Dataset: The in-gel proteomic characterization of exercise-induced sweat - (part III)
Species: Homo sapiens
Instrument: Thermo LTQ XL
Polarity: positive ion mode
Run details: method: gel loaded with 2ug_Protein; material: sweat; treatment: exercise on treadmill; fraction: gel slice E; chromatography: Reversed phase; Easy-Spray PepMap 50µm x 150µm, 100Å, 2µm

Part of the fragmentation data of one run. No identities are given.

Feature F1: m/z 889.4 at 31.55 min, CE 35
283.2 : 118 / 301.2 : 999 / 426.2 : 111
446.2 : 45 / 464.3 : 152 / 543.3 : 32
544.3 : 40 / 561.2 : 114 / 589.1 : 68
611.3 : 798 / 686.4 : 31 / 725.4 : 39
743.3 : 31 / 810.5 : 51 / 870.6 : 42
871.5 : 241

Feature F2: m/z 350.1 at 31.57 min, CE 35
136.1 : 61 / 207.1 : 548 / 235.0 : 999
278.1 : 165 / 279.1 : 531

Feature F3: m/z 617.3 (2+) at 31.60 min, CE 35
246.1 : 226 / 274.1 : 169 / 283.3 : 32
301.2 : 463 / 345.2 : 475 / 464.3 : 159
508.1 : 51 / 605.3 : 60 / 608.4 : 525
726.4 : 307 / 752.3 : 40 / 768.2 : 34
770.2 : 115 / 888.8 : 81 / 889.5 : 520
890.5 : 36 / 905.3 : 36 / 915.3 : 88
916.3 : 33 / 933.4 : 352 / 960.4 : 999
961.6 : 119

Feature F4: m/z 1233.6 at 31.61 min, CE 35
463.1 : 48 / 464.3 : 78 / 605.2 : 82
610.3 : 43 / 611.4 : 153 / 655.4 : 58
679.1 : 46 / 726.4 : 68 / 741.3 : 47
752.2 : 83 / 768.3 : 67 / 770.3 : 166
818.4 : 42 / 887.6 : 41 / 888.4 : 45
889.5 : 52 / 905.4 : 63 / 915.4 : 146
933.4 : 248 / 960.4 : 43 / 1216.0 : 565
1216.6 : 999

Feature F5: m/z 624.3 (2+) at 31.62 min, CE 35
260.1 : 194 / 288.1 : 192 / 301.2 : 368
345.2 : 103 / 359.2 : 472 / 464.4 : 118
522.2 : 55 / 611.3 : 150 / 615.5 : 36
679.1 : 47 / 726.4 : 237 / 784.3 : 93
842.2 : 43 / 889.4 : 570 / 890.6 : 38
919.4 : 33 / 929.4 : 59 / 947.4 : 337
948.4 : 38 / 960.5 : 999 / 961.5 : 82
1127.5 : 141

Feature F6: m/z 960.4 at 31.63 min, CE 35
283.2 : 129 / 301.1 : 999 / 350.0 : 108
353.1 : 65 / 381.1 : 68 / 426.3 : 98
446.3 : 82 / 464.3 : 259 / 468.2 : 150
469.1 : 109 / 497.1 : 307 / 544.2 : 68
587.3 : 67 / 611.3 : 521 / 614.1 : 73
615.2 : 196 / 632.2 : 179 / 660.3 : 336
726.4 : 149 / 796.4 : 75 / 925.5 : 64
942.5 : 271

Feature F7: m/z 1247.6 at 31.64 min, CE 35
464.3 : 340 / 477.2 : 176 / 532.1 : 276
611.4 : 588 / 619.2 : 263 / 637.3 : 192
679.1 : 599 / 726.4 : 357 / 755.3 : 238
766.3 : 281 / 782.4 : 240 / 784.2 : 652
842.3 : 263 / 889.5 : 300 / 902.4 : 268
919.5 : 189 / 929.4 : 439 / 947.3 : 999
960.5 : 272 / 1176.6 : 184 / 1229.7 : 512
1230.6 : 261

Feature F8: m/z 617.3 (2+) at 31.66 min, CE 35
246.2 : 250 / 274.0 : 170 / 283.3 : 33
301.2 : 469 / 345.2 : 452 / 464.3 : 150
508.2 : 49 / 605.2 : 51 / 608.4 : 452
726.4 : 276 / 752.3 : 31 / 768.1 : 32
770.2 : 105 / 888.8 : 97 / 889.5 : 445
890.5 : 43 / 905.4 : 37 / 915.4 : 67
933.3 : 334 / 934.3 : 35 / 960.5 : 999
961.4 : 95

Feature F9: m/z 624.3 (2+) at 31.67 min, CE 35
260.1 : 204 / 288.1 : 190 / 301.2 : 351
345.2 : 116 / 359.2 : 455 / 464.3 : 130
494.3 : 32 / 522.3 : 52 / 611.4 : 130
615.3 : 35 / 637.3 : 37 / 679.3 : 44
726.4 : 220 / 784.4 : 72 / 842.3 : 54
889.4 : 544 / 890.5 : 34 / 929.4 : 50
947.4 : 262 / 960.5 : 999 / 961.6 : 67
1127.5 : 143

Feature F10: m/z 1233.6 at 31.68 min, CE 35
464.3 : 69 / 605.2 : 70 / 611.3 : 107
623.3 : 33 / 655.3 : 50 / 679.2 : 37
726.4 : 50 / 741.4 : 43 / 752.3 : 71
753.2 : 32 / 768.3 : 47 / 770.3 : 134
818.3 : 31 / 888.4 : 50 / 889.5 : 56
905.3 : 56 / 915.4 : 113 / 933.3 : 196
960.5 : 40 / 1142.6 : 31 / 1215.7 : 272
1216.6 : 999

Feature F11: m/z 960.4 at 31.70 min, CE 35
283.2 : 86 / 301.2 : 999 / 350.2 : 107
353.1 : 69 / 381.1 : 63 / 426.2 : 90
446.3 : 74 / 464.2 : 237 / 468.3 : 173
469.2 : 84 / 497.1 : 277 / 544.2 : 50
587.3 : 75 / 611.3 : 473 / 615.3 : 181
632.2 : 159 / 660.3 : 325 / 726.4 : 138
796.4 : 70 / 925.5 : 52 / 942.0 : 60
942.6 : 161

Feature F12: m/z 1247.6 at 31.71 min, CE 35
464.3 : 307 / 532.2 : 276 / 611.3 : 545
619.2 : 249 / 637.2 : 193 / 669.2 : 182
679.3 : 425 / 726.4 : 333 / 755.4 : 242
766.3 : 290 / 782.2 : 233 / 784.2 : 632
842.2 : 266 / 889.4 : 322 / 902.4 : 261
919.3 : 203 / 929.4 : 392 / 947.3 : 999
960.5 : 319 / 1176.6 : 173 / 1229.6 : 562
1230.6 : 247

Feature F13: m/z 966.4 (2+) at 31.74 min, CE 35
397.0 : 203 / 452.2 : 107 / 528.2 : 172
562.2 : 134 / 580.8 : 118 / 603.5 : 440
604.5 : 100 / 718.5 : 168 / 797.2 : 603
828.5 : 165 / 829.5 : 309 / 846.5 : 309
861.8 : 121 / 948.9 : 114 / 1160.7 : 999
1161.7 : 364 / 1214.6 : 103 / 1275.6 : 281
1276.7 : 148 / 1329.6 : 497 / 1330.5 : 236
1404.7 : 103

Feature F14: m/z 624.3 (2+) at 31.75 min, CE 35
260.1 : 206 / 288.1 : 198 / 301.2 : 360
345.1 : 133 / 359.3 : 471 / 464.2 : 125
494.3 : 31 / 522.1 : 48 / 605.2 : 33
611.3 : 127 / 615.5 : 44 / 679.1 : 30
726.4 : 197 / 784.3 : 86 / 842.3 : 64
889.4 : 576 / 919.3 : 34 / 929.4 : 54
947.3 : 303 / 960.4 : 999 / 961.6 : 41
1127.6 : 127

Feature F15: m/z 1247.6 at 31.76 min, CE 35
464.3 : 319 / 477.2 : 220 / 532.1 : 308
611.4 : 459 / 619.2 : 305 / 637.3 : 209
669.4 : 192 / 679.2 : 583 / 726.3 : 353
755.3 : 228 / 766.3 : 301 / 782.4 : 240
784.3 : 647 / 842.2 : 268 / 889.4 : 318
902.5 : 261 / 919.4 : 191 / 929.4 : 431
947.4 : 999 / 960.4 : 302 / 1229.6 : 652
1230.6 : 219

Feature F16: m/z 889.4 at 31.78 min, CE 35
283.1 : 111 / 301.1 : 999 / 376.2 : 33
426.0 : 104 / 446.3 : 38 / 464.2 : 143
561.2 : 104 / 589.1 : 63 / 611.3 : 762
725.4 : 39 / 810.4 : 51 / 870.5 : 68
871.5 : 295 / 872.4 : 35

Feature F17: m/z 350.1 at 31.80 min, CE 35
136.0 : 67 / 207.1 : 564 / 235.0 : 999
278.1 : 161 / 279.2 : 537 / 332.1 : 34

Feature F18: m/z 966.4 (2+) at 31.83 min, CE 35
397.0 : 191 / 528.1 : 157 / 562.2 : 100
580.9 : 136 / 603.4 : 416 / 657.1 : 88
700.5 : 79 / 718.4 : 185 / 772.2 : 108
797.1 : 451 / 828.6 : 181 / 829.5 : 263
846.5 : 240 / 940.4 : 83 / 1143.6 : 77
1160.7 : 999 / 1161.7 : 170 / 1214.6 : 74
1275.7 : 303 / 1329.6 : 538 / 1330.6 : 136
1404.7 : 90

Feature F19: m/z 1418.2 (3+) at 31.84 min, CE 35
657.3 : 37 / 1053.2 : 44 / 1126.1 : 110
1175.5 : 34 / 1224.3 : 233 / 1321.4 : 302
1389.6 : 30 / 1499.1 : 57 / 1572.3 : 364
1580.4 : 105 / 1653.3 : 999 / 1717.9 : 140
1725.8 : 32 / 1798.8 : 531 / 1835.8 : 144
1981.4 : 57

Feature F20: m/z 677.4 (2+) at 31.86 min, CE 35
461.5 : 168 / 472.2 : 142 / 480.2 : 189
517.9 : 169 / 554.8 : 138 / 563.9 : 711
575.5 : 999 / 579.3 : 392 / 610.0 : 343
613.5 : 146 / 618.9 : 535 / 654.6 : 154
659.6 : 326 / 668.5 : 535 / 775.5 : 136
822.4 : 171 / 874.6 : 235 / 921.5 : 427
989.5 : 314 / 992.6 : 140 / 1034.6 : 425
1149.6 : 157

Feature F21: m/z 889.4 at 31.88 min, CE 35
283.1 : 108 / 301.2 : 999 / 376.3 : 31
426.1 : 95 / 446.3 : 40 / 464.3 : 149
543.5 : 32 / 561.2 : 126 / 589.4 : 53
611.3 : 751 / 658.4 : 33 / 725.4 : 40
810.5 : 58 / 870.6 : 96 / 871.5 : 260
872.2 : 53

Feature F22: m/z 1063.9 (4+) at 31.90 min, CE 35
648.5 : 130 / 802.5 : 163 / 806.1 : 192
872.6 : 116 / 885.6 : 179 / 960.8 : 112
999.9 : 297 / 1001.1 : 114 / 1002.2 : 118
1004.1 : 118 / 1015.5 : 135 / 1020.6 : 229
1027.4 : 144 / 1032.1 : 143 / 1035.5 : 112
1036.6 : 135 / 1042.4 : 172 / 1045.5 : 601
1046.4 : 999 / 1047.4 : 228 / 1241.3 : 133
1590.9 : 144

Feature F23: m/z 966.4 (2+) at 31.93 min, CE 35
397.1 : 207 / 452.0 : 102 / 528.0 : 179
562.2 : 119 / 581.0 : 191 / 603.3 : 476
718.3 : 201 / 797.2 : 608 / 828.4 : 145
829.4 : 303 / 830.5 : 101 / 846.6 : 289
847.6 : 101 / 852.7 : 122 / 949.3 : 118
1160.7 : 999 / 1161.7 : 443 / 1275.6 : 271
1276.7 : 119 / 1329.6 : 523 / 1330.6 : 214
1404.8 : 141

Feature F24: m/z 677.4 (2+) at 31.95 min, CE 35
472.3 : 387 / 564.0 : 411 / 575.4 : 409
579.3 : 201 / 609.8 : 190 / 618.9 : 244
654.6 : 107 / 659.5 : 320 / 668.2 : 999
732.5 : 177 / 863.6 : 193 / 874.5 : 120
881.5 : 206 / 921.4 : 236 / 989.5 : 109
992.5 : 387 / 993.6 : 183 / 1034.5 : 206
1075.6 : 147 / 1093.5 : 318 / 1206.6 : 298
1207.6 : 205

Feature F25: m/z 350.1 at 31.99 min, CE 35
136.1 : 70 / 207.1 : 561 / 235.0 : 999
278.0 : 167 / 279.1 : 540 / 332.1 : 36

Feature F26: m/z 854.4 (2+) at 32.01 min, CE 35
505.3 : 183 / 553.3 : 124 / 558.2 : 313
610.3 : 392 / 645.3 : 187 / 697.3 : 676
726.0 : 302 / 782.4 : 370 / 789.3 : 120
827.5 : 185 / 835.4 : 201 / 836.5 : 840
844.5 : 210 / 901.5 : 326 / 958.5 : 705
993.5 : 193 / 1045.6 : 676 / 1132.6 : 999
1133.8 : 141 / 1279.7 : 192 / 1336.7 : 152
1393.7 : 148

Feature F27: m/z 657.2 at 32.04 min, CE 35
483.3 : 77 / 520.4 : 87 / 543.9 : 73
583.8 : 81 / 584.7 : 140 / 593.1 : 165
595.1 : 90 / 596.2 : 82 / 601.6 : 240
602.5 : 430 / 603.7 : 191 / 610.8 : 141
611.6 : 164 / 612.4 : 103 / 621.0 : 111
622.0 : 108 / 638.7 : 401 / 639.5 : 301
640.4 : 145 / 647.3 : 322 / 648.0 : 999
649.1 : 311

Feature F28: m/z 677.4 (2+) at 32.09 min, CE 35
361.3 : 174 / 472.3 : 463 / 538.6 : 156
563.7 : 151 / 575.4 : 187 / 585.4 : 154
618.8 : 137 / 655.1 : 134 / 659.4 : 333
668.1 : 999 / 732.5 : 303 / 768.5 : 119
863.4 : 352 / 864.5 : 143 / 881.5 : 385
992.6 : 555 / 993.6 : 151 / 1075.7 : 280
1076.6 : 118 / 1093.5 : 359 / 1206.6 : 502
1207.7 : 235

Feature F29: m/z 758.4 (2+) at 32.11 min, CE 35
351.1 : 192 / 402.3 : 197 / 537.3 : 267
555.3 : 227 / 565.4 : 444 / 608.4 : 127
626.3 : 224 / 666.3 : 146 / 719.3 : 287
737.3 : 557 / 739.5 : 130 / 740.5 : 217
744.5 : 172 / 749.5 : 136 / 890.6 : 883
891.7 : 126 / 951.5 : 188 / 961.6 : 999
1090.6 : 341 / 1114.5 : 200 / 1213.6 : 128
1276.7 : 299

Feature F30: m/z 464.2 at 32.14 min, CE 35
186.1 : 56 / 204.2 : 94 / 233.1 : 42
261.0 : 75 / 283.2 : 71 / 300.1 : 53
301.2 : 126 / 318.2 : 64 / 336.1 : 126
377.3 : 84 / 428.3 : 42 / 429.3 : 140
446.3 : 999
